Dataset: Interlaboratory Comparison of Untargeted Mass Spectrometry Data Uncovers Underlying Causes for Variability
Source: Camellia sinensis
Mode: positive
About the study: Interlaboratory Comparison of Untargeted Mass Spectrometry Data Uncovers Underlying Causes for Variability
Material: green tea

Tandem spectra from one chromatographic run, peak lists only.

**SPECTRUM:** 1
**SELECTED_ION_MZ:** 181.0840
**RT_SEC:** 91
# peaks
[163.0617,10000]
[138.0665,5706]
[137.0824,4621]
[97.9689,2236]
[135.0666,2000]
[108.0560,1588]
[110.0716,1564]
[141.9583,954]
[164.0638,866]
[96.0564,566]
[122.0593,543]
END

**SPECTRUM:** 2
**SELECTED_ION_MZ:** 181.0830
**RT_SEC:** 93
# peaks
[97.9692,10000]
[163.0620,3619]
[141.9592,3117]
[163.0392,2755]
[138.0656,2049]
[137.0833,1431]
[98.9665,971]
[113.9637,846]
[100.9325,801]
[135.0444,786]
[95.9751,671]
[110.0721,550]
[135.0661,499]
[139.0011,489]
[101.9494,371]
[153.0579,353]
[108.0566,341]
[164.0670,321]
END

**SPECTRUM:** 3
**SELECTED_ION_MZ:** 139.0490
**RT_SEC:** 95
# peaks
[102.0138,10000]
[98.9621,7590]
[98.9846,2157]
[100.9582,1647]
[111.0442,1496]
[86.0046,1408]
[96.9599,1395]
[121.0306,1287]
[80.9449,1216]
[60.9866,927]
[121.9714,900]
[99.9650,759]
[76.9976,738]
[116.0008,720]
[95.0473,544]
[108.9625,539]
[93.0367,531]
[120.0264,524]
END

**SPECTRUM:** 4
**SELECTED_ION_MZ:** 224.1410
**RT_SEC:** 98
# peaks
[165.0545,10000]
[93.0703,3104]
[121.0647,1978]
[97.9693,1204]
[166.0583,819]
[141.9591,728]
[101.9508,559]
[79.0525,533]
[58.0648,327]
[137.9646,321]
[91.0542,311]
END

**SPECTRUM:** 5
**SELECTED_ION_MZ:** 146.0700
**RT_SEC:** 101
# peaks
[118.0654,10000]
[91.0535,2057]
[112.9562,1625]
[89.9401,1553]
[96.9617,1451]
[119.0674,972]
[119.0503,901]
[130.9663,591]
[105.9530,403]
[114.9847,367]
[103.9547,345]
[130.0120,302]
END

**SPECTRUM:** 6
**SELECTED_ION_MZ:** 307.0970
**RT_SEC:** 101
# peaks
[139.0407,10000]
[230.9081,2123]
[163.0390,1407]
[215.1339,1017]
[131.0510,989]
[243.1698,959]
[230.9250,889]
[249.8724,725]
[233.0411,683]
[150.9511,633]
[181.0441,573]
[191.0495,526]
[145.1389,486]
[221.9895,486]
[154.0838,468]
[151.0396,463]
[249.0399,447]
[187.0551,409]
END

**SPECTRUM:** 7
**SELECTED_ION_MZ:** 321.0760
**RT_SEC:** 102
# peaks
[139.0395,10000]
[183.0296,2576]
[275.0546,2357]
[303.0521,1814]
[151.0396,1656]
[257.0451,1476]
[125.0240,1385]
[155.0350,1254]
[305.0634,1183]
[247.0631,1110]
[140.0412,1035]
[229.0483,800]
[167.0344,648]
[150.0306,599]
[304.0522,594]
[153.0178,541]
[127.0398,484]
[277.0693,452]
END

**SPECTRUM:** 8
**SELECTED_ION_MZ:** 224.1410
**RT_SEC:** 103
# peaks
[165.0550,10000]
[93.0698,3342]
[121.0647,2985]
[166.0530,2566]
[97.9689,1169]
[79.0551,919]
[101.9497,718]
[119.0487,669]
[60.0800,553]
[137.9622,480]
[58.0663,395]
[141.9594,392]
[91.0512,353]
END

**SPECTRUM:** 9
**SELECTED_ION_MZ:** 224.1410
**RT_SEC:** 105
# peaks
[165.0550,10000]
[93.0707,3834]
[166.0488,3301]
[121.0655,3108]
[166.0614,1834]
[97.9689,1439]
[101.9500,1067]
[79.0536,934]
[141.9594,863]
[119.0495,625]
[167.0573,517]
[164.0326,457]
[94.0733,403]
[137.9619,391]
[147.0429,360]
[165.9133,359]
[182.9596,357]
[181.0487,310]
END

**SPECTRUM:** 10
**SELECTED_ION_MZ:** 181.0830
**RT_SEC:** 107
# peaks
[97.9694,10000]
[124.0511,5387]
[141.9583,3580]
[98.9616,763]
[113.9630,760]
[100.9317,738]
[125.0506,577]
[139.0006,553]
[98.9735,445]
[96.0550,424]
[165.0183,397]
[139.9641,373]
[101.9492,341]
[95.9731,311]
[84.9627,311]
[99.9693,309]
END

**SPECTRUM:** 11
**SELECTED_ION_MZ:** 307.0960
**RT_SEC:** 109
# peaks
[139.0394,10000]
[221.9840,1842]
[247.0578,1261]
[265.9734,1006]
[181.0478,924]
[249.8725,920]
[163.0389,853]
[230.9091,830]
[249.0403,814]
[153.0179,790]
[151.0361,695]
[208.9748,690]
[180.9531,637]
[261.0777,540]
[289.0671,515]
[180.0671,474]
[77.8950,451]
[157.1025,445]
END

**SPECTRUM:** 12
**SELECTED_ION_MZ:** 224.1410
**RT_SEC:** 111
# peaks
[165.0550,10000]
[93.0699,4224]
[121.0644,2978]
[97.9684,1735]
[166.0581,1448]
[79.0536,1161]
[101.9508,758]
[119.0480,641]
[141.9597,624]
[91.0540,552]
[93.0791,541]
[94.0743,419]
[137.9623,391]
[122.0686,388]
[58.0646,374]
[182.9621,320]
[177.0584,319]
[138.9637,311]
END

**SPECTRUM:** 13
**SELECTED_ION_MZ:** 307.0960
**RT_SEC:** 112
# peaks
[139.0396,10000]
[181.0498,1394]
[140.0427,1310]
[163.0407,930]
[151.0390,617]
[223.0598,428]
[169.0505,385]
END

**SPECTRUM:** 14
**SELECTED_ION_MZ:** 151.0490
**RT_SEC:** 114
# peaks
[123.0448,10000]
[113.9645,7524]
[133.0285,4453]
[72.9368,3413]
[125.0585,1117]
[124.0484,1016]
[111.9687,963]
[135.0442,860]
[95.0502,850]
[107.0491,760]
[105.0336,743]
[70.9577,562]
[77.0376,486]
END

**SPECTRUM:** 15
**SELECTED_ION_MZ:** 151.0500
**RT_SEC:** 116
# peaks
[113.9642,10000]
[123.0449,5073]
[72.9369,4380]
[133.0288,2563]
[111.9693,795]
[70.9430,635]
[124.0487,551]
[135.0439,529]
[95.0510,420]
[107.0491,369]
[111.9852,336]
[70.9589,302]
END

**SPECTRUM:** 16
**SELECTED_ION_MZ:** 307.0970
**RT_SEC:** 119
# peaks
[139.0395,10000]
[140.0442,1213]
[163.0394,1028]
[181.0499,958]
[151.0396,543]
[169.0509,497]
[195.0665,410]
[247.0583,345]
END

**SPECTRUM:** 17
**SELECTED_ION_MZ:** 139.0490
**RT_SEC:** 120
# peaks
[102.0137,10000]
[98.9615,8589]
[100.9574,2665]
[98.9832,2611]
[121.0284,2446]
[111.0446,2248]
[126.0301,1407]
[97.9687,900]
[110.0691,883]
[80.9439,849]
[121.9704,843]
[76.9977,803]
[96.9625,707]
[65.0371,675]
[60.9855,639]
[116.9747,626]
[120.0246,614]
[95.0503,591]
END

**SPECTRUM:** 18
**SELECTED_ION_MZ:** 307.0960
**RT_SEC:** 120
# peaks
[139.0395,10000]
[163.0394,1140]
[181.0507,1125]
[140.0430,863]
[151.0383,611]
[223.0642,344]
[169.0478,301]
END

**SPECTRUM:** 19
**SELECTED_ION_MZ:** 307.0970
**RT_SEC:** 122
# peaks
[139.0394,10000]
[163.0391,1032]
[181.0509,1024]
[140.0445,935]
[151.0383,639]
[169.0487,484]
[223.0589,406]
END

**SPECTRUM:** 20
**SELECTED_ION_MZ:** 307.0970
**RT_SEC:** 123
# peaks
[139.0395,10000]
[181.0495,1087]
[163.0398,1066]
[151.0402,794]
[140.0444,716]
[147.0458,677]
[169.0502,555]
[223.0620,372]
[127.0396,313]
END

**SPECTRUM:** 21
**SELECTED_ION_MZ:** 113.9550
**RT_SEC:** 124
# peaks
[72.9356,10000]
[58.0659,4940]
[77.0383,4222]
[59.0721,4065]
[72.0424,3983]
[91.0517,2378]
[73.0015,2094]
[75.0256,1740]
[72.9427,1455]
[74.0503,1435]
END

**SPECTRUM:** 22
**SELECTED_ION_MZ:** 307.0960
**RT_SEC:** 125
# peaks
[139.0391,10000]
[163.0404,1359]
[140.0427,1156]
[181.0482,841]
[169.0504,801]
[151.0382,613]
[147.0420,335]
END

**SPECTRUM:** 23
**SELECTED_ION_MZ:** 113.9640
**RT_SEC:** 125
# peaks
[113.9667,10000]
[77.0394,5822]
[72.9373,3090]
[85.0516,2185]
[104.9675,1668]
[71.9402,1464]
[86.0592,1192]
[85.0437,1151]
[65.0368,1055]
[89.0086,1055]
[72.0455,987]
[83.0076,919]
[76.0882,817]
[59.0734,749]
[91.0050,749]
[83.8756,639]
END

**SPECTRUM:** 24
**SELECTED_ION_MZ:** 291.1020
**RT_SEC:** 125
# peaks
[139.0397,10000]
[123.0448,4507]
[165.0549,2290]
[147.0447,1680]
[207.0651,1547]
[140.0430,867]
[124.0476,459]
[151.0401,327]
[273.0760,319]
END

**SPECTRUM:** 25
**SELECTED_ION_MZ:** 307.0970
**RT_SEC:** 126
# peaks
[139.0389,10000]
[140.0434,1362]
[181.0505,1047]
[163.0382,1020]
[166.0851,990]
[151.0412,804]
[112.0747,783]
[289.0744,532]
[230.9118,466]
[228.9948,447]
[123.0422,443]
[291.1355,418]
[196.0221,366]
[182.9978,342]
[158.0790,338]
[221.9850,305]
END

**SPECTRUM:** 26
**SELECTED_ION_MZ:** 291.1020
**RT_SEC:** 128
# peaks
[139.0389,10000]
[123.0443,4380]
[147.0440,1597]
[165.0556,1527]
[207.0638,994]
[140.0421,748]
[275.0523,599]
[233.0395,481]
[165.9711,356]
[151.0388,352]
[167.0344,333]
END

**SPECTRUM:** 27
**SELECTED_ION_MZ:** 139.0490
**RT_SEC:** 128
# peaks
[102.0139,10000]
[98.9614,7093]
[98.9847,4248]
[111.0454,2824]
[110.0700,1754]
[60.9861,1483]
[100.9586,1415]
[96.9603,1362]
[79.0186,1296]
[121.0216,1138]
[80.9444,1085]
[86.0048,1068]
[121.9730,1068]
[97.9633,936]
[95.0096,785]
[56.9714,747]
[93.0332,690]
[56.9648,552]
END

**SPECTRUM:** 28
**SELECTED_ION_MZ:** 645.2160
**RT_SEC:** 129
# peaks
[175.1083,10000]
[195.0882,6245]
[319.0818,1870]
[471.0913,1764]
[196.0909,870]
[176.1114,803]
[158.0816,634]
[301.0681,627]
[472.0968,563]
[320.0905,316]
END

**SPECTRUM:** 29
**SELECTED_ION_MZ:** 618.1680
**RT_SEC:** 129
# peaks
[301.0717,10000]
[471.0919,8750]
[319.0857,3823]
[302.0735,3320]
[319.0684,2571]
[195.0872,2261]
[163.0371,2216]
[151.0431,2113]
[472.0962,2083]
[153.0202,1449]
[320.0865,1188]
[139.0425,1011]
[267.0629,781]
[321.0862,780]
[601.1478,743]
[466.0818,739]
[321.0610,698]
[139.0322,672]
END

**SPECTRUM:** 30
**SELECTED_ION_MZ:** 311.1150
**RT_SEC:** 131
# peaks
[194.0804,10000]
[251.0194,1749]
[195.0827,1410]
[251.9969,1252]
[214.0601,1075]
[193.0728,699]
[137.0630,634]
[233.0363,607]
[266.0387,449]
[295.0972,435]
[201.0307,429]
[265.0659,411]
[250.0121,364]
[232.9978,356]
[194.0398,333]
[271.9028,323]
[251.0693,321]
[232.9588,317]
END

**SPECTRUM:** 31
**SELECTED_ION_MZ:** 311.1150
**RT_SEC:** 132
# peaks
[194.0797,10000]
[195.0876,1477]
[251.0171,756]
[153.0181,583]
[251.0289,552]
[265.0518,507]
[249.0008,488]
[259.0693,431]
[157.0638,416]
[109.0631,386]
[201.0043,370]
[251.9935,365]
[295.0601,363]
[252.0132,357]
[192.9634,329]
[150.9490,325]
[197.0969,325]
[271.0276,318]
END

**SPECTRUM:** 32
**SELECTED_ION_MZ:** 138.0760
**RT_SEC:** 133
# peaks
[110.0718,10000]
[122.0244,3756]
[83.0599,2779]
[123.0429,2511]
[98.9617,2069]
[94.0277,1974]
[69.0450,1550]
[109.0395,1500]
[111.0549,938]
[98.9846,723]
[112.0396,584]
[120.0445,554]
[111.0729,489]
[97.0400,378]
END

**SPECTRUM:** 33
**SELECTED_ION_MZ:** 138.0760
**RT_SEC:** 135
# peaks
[110.0719,10000]
[98.9604,5982]
[83.0599,4350]
[123.0408,3321]
[98.9847,2381]
[69.0456,2300]
[122.0239,2000]
[94.0296,1640]
[120.0449,1454]
[86.0037,1134]
[122.0355,1109]
[100.9557,1108]
[111.0763,1051]
[109.0404,974]
[121.0298,934]
[111.0433,932]
[96.9604,886]
[111.0560,722]
END

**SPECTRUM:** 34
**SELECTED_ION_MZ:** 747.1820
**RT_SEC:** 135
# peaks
[305.0657,10000]
[287.0556,8892]
[289.0717,8413]
[139.0393,5454]
[425.0872,3853]
[275.0547,3801]
[127.0393,3330]
[443.0981,3137]
[409.0906,3037]
[151.0404,2727]
[317.0660,2637]
[427.1019,2590]
[247.0607,2295]
[301.0697,2120]
[123.0439,2050]
[299.0551,1876]
[277.0714,1816]
[153.0187,1495]
END

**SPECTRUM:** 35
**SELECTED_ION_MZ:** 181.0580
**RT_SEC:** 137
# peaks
[97.9689,10000]
[141.9589,4888]
[98.9618,1863]
[181.0573,1129]
[100.9326,969]
[95.9730,766]
[163.0361,501]
[165.0190,428]
[113.9650,417]
[140.9622,391]
[98.9782,371]
[138.0930,371]
[100.9550,364]
[139.9596,338]
END

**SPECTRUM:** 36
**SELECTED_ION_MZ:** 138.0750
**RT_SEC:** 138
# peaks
[98.9617,10000]
[110.0720,8031]
[98.9844,3163]
[100.9576,2277]
[96.9610,1815]
[83.0600,1768]
[80.9735,1695]
[69.0445,1664]
[122.0370,1490]
[111.0441,1471]
[123.0450,1148]
[109.0419,1029]
[68.9972,824]
[122.0236,789]
[116.9747,784]
[76.9980,755]
[115.0550,701]
[97.9676,664]
END

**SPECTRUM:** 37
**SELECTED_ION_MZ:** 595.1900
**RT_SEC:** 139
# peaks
[457.1131,10000]
[559.1464,3650]
[577.1549,3118]
[409.0934,2910]
[427.1028,2896]
[439.1025,2781]
[541.1340,2578]
[475.1221,2559]
[458.1153,2462]
[511.1231,2405]
[523.1240,2367]
[379.0826,1985]
[481.1121,1969]
[499.1242,1636]
[355.0807,1431]
[433.1123,1387]
[421.0928,1362]
[529.1343,1246]
END

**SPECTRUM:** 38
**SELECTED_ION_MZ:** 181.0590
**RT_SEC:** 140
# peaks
[97.9693,10000]
[141.9594,2500]
[98.9652,1417]
[100.9331,967]
[165.0195,812]
[113.9641,662]
[95.9743,556]
[163.0852,422]
[140.9620,387]
[56.9420,383]
[99.9679,383]
[142.9629,331]
[139.0388,303]
[151.0371,303]
END

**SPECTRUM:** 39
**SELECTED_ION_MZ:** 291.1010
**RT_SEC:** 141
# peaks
[139.0396,10000]
[123.0448,4351]
[165.0551,2148]
[147.0447,1730]
[207.0658,1565]
[140.0431,834]
[124.0484,351]
[151.0395,327]
END

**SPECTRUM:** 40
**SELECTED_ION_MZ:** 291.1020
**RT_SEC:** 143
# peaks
[139.0399,10000]
[123.0449,4512]
[165.0554,2090]
[147.0449,1583]
[207.0661,1447]
[140.0432,820]
[139.0744,472]
[124.0481,354]
[151.0397,308]
END

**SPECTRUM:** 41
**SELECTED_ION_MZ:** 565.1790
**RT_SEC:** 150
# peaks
[529.1356,10000]
[547.1455,9297]
[511.1244,9121]
[427.1034,8140]
[409.0928,7002]
[469.1140,6895]
[499.1248,6196]
[457.1123,6128]
[397.0923,6099]
[445.1119,5840]
[481.1137,5552]
[379.0821,4531]
[493.1137,4480]
[451.1028,3896]
[530.1380,3037]
[548.1488,2847]
[512.1271,2783]
[415.1031,2524]
END

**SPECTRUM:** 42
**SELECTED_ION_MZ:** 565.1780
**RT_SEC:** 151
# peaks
[427.1023,10000]
[409.0922,7012]
[511.1235,6924]
[529.1343,5186]
[547.1443,3682]
[481.1129,3396]
[499.1238,3289]
[379.0814,2634]
[428.1053,2595]
[512.1268,2167]
[410.0944,1660]
[493.1133,1646]
[391.0812,1641]
[445.1084,1581]
[530.1368,1536]
[457.1107,1515]
[475.1145,1389]
[548.1481,1133]
END

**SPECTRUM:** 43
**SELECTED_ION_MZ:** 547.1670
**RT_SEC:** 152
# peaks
[511.1235,10000]
[427.1016,9731]
[529.1348,7759]
[481.1133,6143]
[409.0913,5752]
[499.1242,4890]
[379.0794,3752]
[428.1055,2842]
[530.1385,2825]
[512.1270,2717]
[493.1099,2113]
[391.0813,2112]
[482.1156,1663]
[410.0945,1647]
[500.1272,1477]
[469.1145,1315]
[457.1129,1216]
[397.0914,1110]
END

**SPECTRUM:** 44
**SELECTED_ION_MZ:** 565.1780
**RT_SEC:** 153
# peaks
[427.1030,10000]
[409.0924,7241]
[511.1240,6909]
[529.1353,5107]
[481.1136,3506]
[547.1444,3362]
[499.1253,2693]
[428.1056,2664]
[379.0806,2369]
[391.0817,1927]
[512.1280,1925]
[410.0963,1843]
[457.1104,1401]
[493.1165,1366]
[530.1367,1342]
[475.1205,1185]
[445.1107,1155]
[325.0714,1139]
END

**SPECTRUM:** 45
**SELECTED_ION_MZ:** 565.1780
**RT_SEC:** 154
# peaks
[511.1230,10000]
[529.1343,9414]
[409.0914,9297]
[427.1022,9062]
[547.1450,7666]
[397.0918,6206]
[469.1122,6006]
[481.1136,5513]
[445.1123,5259]
[499.1241,5225]
[379.0815,4988]
[457.1122,4856]
[493.1125,4050]
[451.1014,3745]
[530.1376,3118]
[512.1281,3044]
[415.1023,2267]
[548.1476,2256]
END

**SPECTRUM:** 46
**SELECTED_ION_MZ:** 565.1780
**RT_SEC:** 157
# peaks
[529.1331,10000]
[511.1201,9272]
[547.1439,9067]
[457.1092,8818]
[469.1124,7998]
[427.1023,7632]
[409.0909,7241]
[397.0896,7104]
[481.1146,6235]
[445.1134,6128]
[499.1227,5562]
[379.0804,5405]
[493.1123,5127]
[451.1024,4966]
[439.1016,3911]
[530.1365,3481]
[512.1282,2766]
[548.1441,2720]
END

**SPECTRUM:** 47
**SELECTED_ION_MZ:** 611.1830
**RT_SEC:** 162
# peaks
[303.0505,10000]
[139.0389,2335]
[153.0187,1483]
[304.0514,1180]
[175.1074,876]
[319.0439,847]
[287.0499,754]
[466.0728,724]
[317.0619,670]
[263.0587,653]
[465.1004,589]
[85.0273,567]
[481.0981,561]
[445.1087,555]
[289.0506,520]
[287.0681,467]
[571.0250,450]
[304.0659,442]
END

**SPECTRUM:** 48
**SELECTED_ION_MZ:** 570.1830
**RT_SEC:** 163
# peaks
[250.1075,10000]
[262.1079,4983]
[400.1405,1711]
[251.1106,1500]
[205.0493,903]
[263.1102,703]
[401.1420,406]
[238.1029,323]
END

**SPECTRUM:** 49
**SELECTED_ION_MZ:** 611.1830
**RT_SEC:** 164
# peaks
[303.0498,10000]
[287.0569,2927]
[139.0388,1556]
[304.0536,1379]
[288.0609,830]
[85.0280,622]
[153.0203,594]
[175.1118,519]
[147.0440,484]
[129.0549,377]
[413.0895,345]
[455.0957,341]
[575.1188,341]
[595.1696,341]
[147.0650,331]
END

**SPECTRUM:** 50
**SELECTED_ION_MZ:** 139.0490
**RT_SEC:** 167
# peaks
[102.0128,10000]
[98.9606,7530]
[121.0275,5774]
[98.9844,3901]
[100.9576,2976]
[111.0438,1708]
[96.9609,1206]
[93.0328,1168]
[80.9761,1047]
[123.0443,979]
[110.0711,967]
[121.9741,880]
[120.0196,786]
[60.9860,769]
[97.9646,697]
[109.0265,670]
[122.0322,538]
[122.0505,523]
END

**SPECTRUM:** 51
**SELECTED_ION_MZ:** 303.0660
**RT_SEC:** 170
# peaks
[179.0339,10000]
[153.0193,3293]
[287.0552,2207]
[151.0407,1132]
[139.0423,1072]
[203.0330,1045]
[180.0371,680]
[139.0339,659]
[177.0560,561]
[153.0567,523]
[133.0288,497]
[111.0085,430]
[287.1041,393]
[161.0164,381]
[214.0055,368]
[221.9876,357]
[288.0594,345]
[161.0262,336]
END

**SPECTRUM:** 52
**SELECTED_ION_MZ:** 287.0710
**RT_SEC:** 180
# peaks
[139.0399,10000]
[163.0399,1931]
[231.0650,1514]
[151.0395,1501]
[123.0440,1253]
[153.0185,894]
[205.0503,866]
[140.0411,796]
[196.1372,732]
[179.0717,690]
[158.0828,602]
[241.0495,560]
[271.0550,493]
[196.1274,362]
[206.9724,358]
[242.1358,358]
[165.0554,331]
[121.0288,329]
END

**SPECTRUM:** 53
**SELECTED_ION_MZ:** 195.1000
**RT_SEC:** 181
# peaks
[138.0667,10000]
[113.9641,4596]
[179.1071,1223]
[72.9376,1194]
[135.1171,788]
[135.0454,693]
[177.0575,644]
[110.0730,594]
[145.0290,478]
[139.0676,463]
[133.1023,416]
[161.0972,349]
[107.0871,342]
END

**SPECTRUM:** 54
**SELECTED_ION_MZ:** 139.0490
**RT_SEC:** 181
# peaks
[102.0140,10000]
[98.9605,8345]
[98.9812,5036]
[111.0443,3520]
[100.9559,2187]
[121.0276,1802]
[97.9698,1683]
[96.9611,1006]
[110.0718,940]
[80.9496,795]
[109.0353,755]
[80.9724,725]
[121.0903,723]
[83.0483,603]
[60.9861,591]
[116.9725,556]
[68.9977,507]
[125.0195,478]
END

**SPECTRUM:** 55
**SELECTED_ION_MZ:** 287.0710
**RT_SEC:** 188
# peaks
[165.0887,10000]
[151.0734,9967]
[139.0394,5786]
[195.0986,5066]
[227.1081,2401]
[255.1036,2357]
[231.0684,2211]
[163.0770,1545]
[163.0383,1412]
[166.0904,1354]
[255.0916,1303]
[261.0274,941]
[196.1060,926]
[273.0825,897]
[158.9949,874]
[121.0676,846]
[137.0612,841]
[151.0401,738]
END

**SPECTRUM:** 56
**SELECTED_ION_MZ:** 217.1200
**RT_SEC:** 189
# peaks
[155.0708,10000]
[173.0810,6680]
[111.0446,5439]
[101.0600,982]
[83.0492,912]
[156.0738,873]
[199.0975,760]
[174.0848,714]
[127.0763,567]
[129.0548,431]
[112.0479,393]
[89.0597,375]
[89.0235,308]
END

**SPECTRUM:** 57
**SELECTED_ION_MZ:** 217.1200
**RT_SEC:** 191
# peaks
[155.0712,10000]
[177.0917,6621]
[173.0814,6528]
[111.0447,5073]
[156.0742,1085]
[101.0606,1002]
[136.9320,969]
[83.0500,905]
[189.0917,753]
[199.0949,590]
[174.0845,532]
[174.0694,402]
[129.0593,387]
[127.0763,343]
[201.0910,343]
END

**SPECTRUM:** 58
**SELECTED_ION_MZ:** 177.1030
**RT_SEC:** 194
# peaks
[98.9616,10000]
[151.0739,2870]
[139.9848,2865]
[137.9634,2601]
[95.9741,2194]
[149.0215,2170]
[97.9940,2142]
[96.9628,1587]
[161.0872,1393]
[159.0833,1390]
[91.0510,1291]
[138.9962,1246]
[149.0593,1237]
[162.0685,1104]
[92.9685,1102]
[162.0528,1011]
[124.0470,1002]
[134.1067,930]
END

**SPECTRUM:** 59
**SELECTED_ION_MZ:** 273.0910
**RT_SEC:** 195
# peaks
[123.0448,10000]
[147.0444,1911]
[139.0391,1626]
[153.0192,1483]
[193.9278,1387]
[189.0576,1030]
[255.0701,1004]
[151.0386,763]
[163.0392,691]
[111.0077,683]
[124.0471,676]
[163.0768,645]
[271.0608,561]
[195.9351,482]
[193.9055,470]
[231.0687,458]
[255.0553,455]
[135.0447,435]
END

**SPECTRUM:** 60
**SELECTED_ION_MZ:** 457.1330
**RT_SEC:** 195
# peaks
[123.0445,10000]
[139.0398,6592]
[167.0351,4524]
[273.0758,1260]
[151.0403,1233]
[124.0490,861]
[140.0418,603]
[168.0377,480]
END
